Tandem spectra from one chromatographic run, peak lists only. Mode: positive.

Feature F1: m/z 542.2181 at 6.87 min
95.0849 : 6,
105.0704 : 7,
121.1034 : 13,
123.0796 : 11,
133.0674 : 8,
149.0980 : 14,
151.0751 : 19,
167.1043 : 13,
169.0840 : 14,
169.1991 : 5,
177.0552 : 100,
178.0606 : 10,
192.0075 : 6,
195.0732 : 6,
196.0726 : 5,
243.1124 : 5,
311.1352 : 6,
321.0942 : 5,
326.1976 : 5

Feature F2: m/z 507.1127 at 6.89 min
131.0487 : 66,
165.0568 : 10,
165.1097 : 5,
177.0541 : 7,
179.1032 : 5,
193.1435 : 5,
313.0946 : 10,
331.0829 : 100,
332.0847 : 20

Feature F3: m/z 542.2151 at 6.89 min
83.0528 : 6,
105.0706 : 8,
121.1018 : 14,
122.1056 : 4,
123.0808 : 10,
123.1161 : 5,
133.0679 : 15,
133.0984 : 4,
149.0974 : 12,
151.0729 : 19,
163.1244 : 4,
167.1067 : 11,
169.0838 : 16,
177.0540 : 100,
178.0579 : 6,
195.0667 : 4,
201.1546 : 5,
265.1598 : 4,
311.1436 : 5,
505.2061 : 5

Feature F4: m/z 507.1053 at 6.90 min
119.0615 : 3,
131.0498 : 39,
152.0801 : 3,
163.0394 : 7,
165.0551 : 8,
169.0837 : 4,
177.0554 : 10,
331.0851 : 100,
331.2547 : 4,
332.0908 : 20

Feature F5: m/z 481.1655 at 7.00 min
55.0550 : 6,
79.0551 : 6,
97.0287 : 7,
105.0336 : 100,
106.0368 : 8,
109.0310 : 9,
109.0635 : 7,
123.0502 : 6,
127.0401 : 19,
145.0530 : 5,
151.0727 : 8,
177.0538 : 9,
179.0725 : 27,
197.0808 : 35,
198.0854 : 7,
215.0906 : 12,
249.0757 : 51,
250.0777 : 8,
267.0853 : 46,
268.1039 : 9,
295.0150 : 6,
445.1257 : 7

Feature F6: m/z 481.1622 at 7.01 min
69.0337 : 7,
81.0690 : 9,
97.0270 : 12,
105.0344 : 100,
106.0374 : 9,
109.0289 : 9,
109.0624 : 8,
123.0445 : 24,
127.0411 : 30,
145.0458 : 17,
151.0728 : 6,
163.0405 : 7,
177.0566 : 8,
179.0684 : 47,
180.0734 : 7,
197.0811 : 50,
215.0900 : 10,
249.0751 : 52,
250.0835 : 8,
267.0904 : 56,
268.0849 : 6,
333.7953 : 8

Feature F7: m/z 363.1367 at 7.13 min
79.0566 : 7,
81.0736 : 9,
83.0505 : 10,
93.0685 : 5,
95.0855 : 9,
123.0813 : 16,
125.0578 : 16,
133.0715 : 5,
145.0275 : 21,
146.0284 : 7,
151.0732 : 23,
169.0833 : 9,
177.0538 : 100,
178.0595 : 14,
195.0605 : 7,
225.1529 : 4

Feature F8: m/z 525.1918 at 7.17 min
79.0539 : 6,
81.0698 : 5,
83.0515 : 4,
109.0642 : 7,
121.0651 : 4,
121.0960 : 4,
123.0807 : 25,
125.0607 : 16,
127.0388 : 12,
133.0703 : 4,
151.0759 : 52,
152.0754 : 5,
169.0861 : 45,
170.0934 : 4,
173.0466 : 5,
177.0554 : 100,
178.0623 : 5,
191.0579 : 5,
195.0670 : 4,
273.0970 : 6,
295.1213 : 4,
339.0952 : 7

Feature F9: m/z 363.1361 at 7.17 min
79.0543 : 6,
81.0702 : 4,
83.0479 : 6,
93.0684 : 4,
95.0853 : 13,
105.0711 : 4,
109.0704 : 4,
117.0343 : 2,
123.0808 : 13,
125.0598 : 10,
126.0631 : 3,
145.0310 : 15,
151.0741 : 16,
169.0847 : 5,
177.0556 : 100,
178.0563 : 13,
195.0625 : 3

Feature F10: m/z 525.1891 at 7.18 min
79.0522 : 7,
81.0686 : 7,
93.0757 : 4,
95.0851 : 4,
109.0634 : 6,
121.0988 : 4,
123.0809 : 16,
124.0858 : 5,
125.0614 : 12,
127.0400 : 13,
129.0565 : 7,
133.0623 : 4,
151.0750 : 54,
152.0788 : 5,
169.0855 : 47,
170.0877 : 5,
173.0436 : 5,
177.0547 : 100,
178.0566 : 10,
295.1195 : 5,
313.1224 : 4,
339.1147 : 9

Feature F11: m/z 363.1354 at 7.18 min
79.0550 : 3,
81.0693 : 5,
83.0485 : 6,
93.0729 : 2,
95.0879 : 13,
96.0938 : 2,
105.0710 : 4,
109.0641 : 5,
117.0380 : 2,
123.0813 : 18,
125.0601 : 10,
127.0691 : 3,
145.0280 : 20,
146.0298 : 3,
151.0745 : 21,
169.0896 : 4,
177.0549 : 100,
178.0578 : 16,
195.0678 : 2

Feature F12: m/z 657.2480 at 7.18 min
103.0624 : 7,
123.0785 : 12,
127.0384 : 6,
133.0650 : 79,
133.1133 : 6,
134.0681 : 7,
135.0802 : 8,
147.0738 : 7,
151.0758 : 99,
152.0776 : 9,
169.0848 : 11,
177.0556 : 100,
178.0601 : 15,
221.0766 : 6,
231.0982 : 6,
295.1153 : 32,
313.1305 : 12,
427.1762 : 5,
463.1417 : 6,
481.2872 : 6,
507.1860 : 5

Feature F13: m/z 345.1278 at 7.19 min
81.0686 : 2,
95.0879 : 2,
105.0704 : 2,
117.0387 : 2,
123.0816 : 4,
145.0284 : 34,
146.0333 : 3,
149.0575 : 4,
151.0774 : 6,
177.0551 : 100,
178.0581 : 11

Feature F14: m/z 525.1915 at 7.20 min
79.0533 : 5,
81.0718 : 6,
83.0496 : 4,
95.0837 : 4,
109.0669 : 5,
123.0812 : 27,
124.0866 : 4,
125.0612 : 14,
127.0409 : 9,
127.0731 : 4,
129.0594 : 4,
145.0312 : 4,
151.0756 : 46,
152.0814 : 5,
169.0862 : 48,
177.0547 : 100,
178.0585 : 19,
191.0518 : 4,
195.0655 : 5,
295.1147 : 4,
311.1490 : 4,
331.1248 : 4

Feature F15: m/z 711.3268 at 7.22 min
79.0543 : 6,
123.0797 : 6,
125.0627 : 6,
151.0755 : 69,
152.0787 : 11,
169.0832 : 50,
177.0553 : 80,
178.0593 : 9,
215.0688 : 6,
245.1201 : 5,
275.1219 : 7,
313.1766 : 19,
331.1872 : 100,
332.1916 : 25,
333.1901 : 6,
349.2007 : 34,
350.2123 : 6,
377.1973 : 6,
499.2616 : 15,
500.2719 : 5,
517.2852 : 14,
518.2892 : 6

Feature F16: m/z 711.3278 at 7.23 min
95.0883 : 8,
123.0833 : 8,
151.0767 : 84,
152.0818 : 7,
169.0884 : 35,
170.0894 : 6,
177.0567 : 100,
178.0557 : 22,
203.0771 : 7,
275.1291 : 7,
313.1776 : 23,
314.1903 : 6,
331.1920 : 91,
332.1930 : 24,
332.2451 : 10,
345.1355 : 7,
349.2054 : 41,
350.2059 : 11,
377.1904 : 19,
499.2636 : 10,
500.2751 : 7,
517.2751 : 11

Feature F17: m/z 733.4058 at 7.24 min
255.1520 : 3,
314.1840 : 3,
331.1923 : 100,
332.1943 : 16,
333.2025 : 3,
349.2028 : 69,
350.2078 : 13,
367.2016 : 5

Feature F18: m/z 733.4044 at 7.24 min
313.1900 : 6,
331.1910 : 100,
332.1944 : 26,
333.1952 : 3,
349.2003 : 70,
350.2025 : 18,
350.2585 : 2,
367.2140 : 3,
368.2233 : 3

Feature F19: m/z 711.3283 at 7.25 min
79.0544 : 9,
123.0814 : 10,
151.0766 : 70,
152.0842 : 7,
169.0839 : 39,
170.0944 : 6,
177.0588 : 91,
178.0616 : 11,
195.0648 : 7,
313.1806 : 23,
331.1886 : 100,
332.1907 : 19,
333.1927 : 6,
349.1995 : 39,
350.1982 : 10,
359.2457 : 6,
377.1934 : 17,
499.2450 : 10,
499.3512 : 6,
517.2791 : 14,
518.2807 : 7,
525.2935 : 9

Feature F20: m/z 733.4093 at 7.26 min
313.1785 : 3,
331.1912 : 100,
332.1946 : 18,
333.2267 : 3,
349.1998 : 64,
350.2075 : 17,
351.2170 : 3,
367.2148 : 3

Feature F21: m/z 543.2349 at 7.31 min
81.0752 : 9,
93.0701 : 9,
121.1012 : 70,
123.0900 : 11,
123.1156 : 19,
125.0587 : 11,
127.0360 : 7,
145.0406 : 7,
149.0952 : 34,
151.0766 : 16,
167.1059 : 31,
169.0884 : 33,
169.1217 : 24,
177.0542 : 100,
178.0604 : 15,
179.0710 : 44,
197.0822 : 20,
311.1490 : 22,
331.1774 : 9,
339.1051 : 13,
489.2058 : 10,
507.2170 : 8

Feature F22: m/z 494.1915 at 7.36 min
93.0706 : 5,
103.0560 : 15,
121.0655 : 24,
122.0824 : 5,
131.0506 : 66,
132.0536 : 7,
145.0485 : 4,
147.0437 : 6,
149.0615 : 66,
150.0633 : 5,
177.0593 : 5,
182.0910 : 4,
279.1032 : 20,
280.1109 : 7,
304.2317 : 6,
313.1806 : 6,
325.0912 : 6,
330.8730 : 4,
331.0820 : 100,
331.1960 : 5,
332.0927 : 11,
333.1065 : 4

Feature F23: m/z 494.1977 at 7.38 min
77.0358 : 6,
93.0710 : 12,
103.0556 : 27,
121.0646 : 51,
122.0655 : 13,
131.0493 : 92,
132.0530 : 9,
149.0600 : 94,
150.0651 : 14,
163.0390 : 6,
173.0353 : 4,
177.0516 : 10,
257.1230 : 5,
279.1032 : 31,
280.0959 : 8,
312.0802 : 5,
313.1720 : 5,
331.0824 : 100,
331.1806 : 10,
332.0893 : 16,
333.2365 : 4

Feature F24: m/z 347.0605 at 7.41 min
103.0535 : 12,
131.0494 : 100,
132.0507 : 8,
135.0420 : 4,
137.0568 : 5,
163.0404 : 14,
177.0583 : 4,
181.0039 : 10,
183.0089 : 3,
241.1486 : 3

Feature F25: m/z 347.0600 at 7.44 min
59.0534 : 3,
103.0540 : 10,
131.0491 : 100,
132.0534 : 7,
150.0315 : 4,
163.0416 : 26,
163.1387 : 2,
164.0392 : 3,
177.0505 : 4,
181.0094 : 11,
183.1488 : 2,
199.0427 : 3,
210.1003 : 2,
257.0647 : 2,
311.1615 : 2,
313.1772 : 2

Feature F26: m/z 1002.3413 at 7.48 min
131.0482 : 4,
293.1032 : 100,
294.1049 : 17,
311.1133 : 29,
312.1243 : 3,
475.1575 : 3,
510.1972 : 14,
511.2158 : 3

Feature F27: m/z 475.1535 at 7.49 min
69.0361 : 9,
97.0349 : 8,
107.0481 : 8,
109.0623 : 10,
119.0497 : 10,
123.0461 : 59,
124.0486 : 5,
127.0400 : 12,
131.0500 : 100,
131.1182 : 6,
132.0543 : 6,
135.0501 : 9,
137.0591 : 13,
139.0406 : 14,
147.0447 : 8,
153.0586 : 6,
165.0572 : 60,
166.0561 : 5,
183.0666 : 34,
184.0721 : 5,
293.0916 : 7

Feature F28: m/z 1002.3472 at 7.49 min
131.0489 : 4,
293.1027 : 100,
294.1043 : 16,
295.1028 : 2,
311.1163 : 30,
312.1170 : 6,
475.1523 : 3,
510.1983 : 17,
511.1969 : 3

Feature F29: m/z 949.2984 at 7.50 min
131.0502 : 30,
165.0571 : 8,
183.0654 : 9,
275.0923 : 11,
293.1031 : 100,
294.1066 : 15,
347.1188 : 8,
365.1554 : 8,
397.1323 : 6,
439.1485 : 7,
457.1532 : 37,
475.1599 : 20,
475.2119 : 7,
476.1698 : 6,
597.1954 : 20,
621.2056 : 9,
639.2032 : 31,
639.3071 : 7,
640.2172 : 7,
657.2195 : 13,
749.2391 : 7,
931.3007 : 6

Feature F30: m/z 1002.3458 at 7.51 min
131.0494 : 5,
183.0634 : 2,
275.0894 : 3,
293.1028 : 100,
294.1082 : 9,
295.1113 : 3,
311.1131 : 34,
312.1161 : 5,
476.1631 : 2,
493.1727 : 3,
510.1981 : 14,
511.1918 : 5

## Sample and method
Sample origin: Eremophila mitchellii
Acquired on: micrOTOF-Q II
Preparation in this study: Leaf material extracted (weight normalised), 50% acetonitrile extract, LC-MS/MS on micrOTOF-Q II, used for feature-based molecular networking.
Sample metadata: material: leaf extract; setting: widespread; phylogenetic clade: h
Dataset: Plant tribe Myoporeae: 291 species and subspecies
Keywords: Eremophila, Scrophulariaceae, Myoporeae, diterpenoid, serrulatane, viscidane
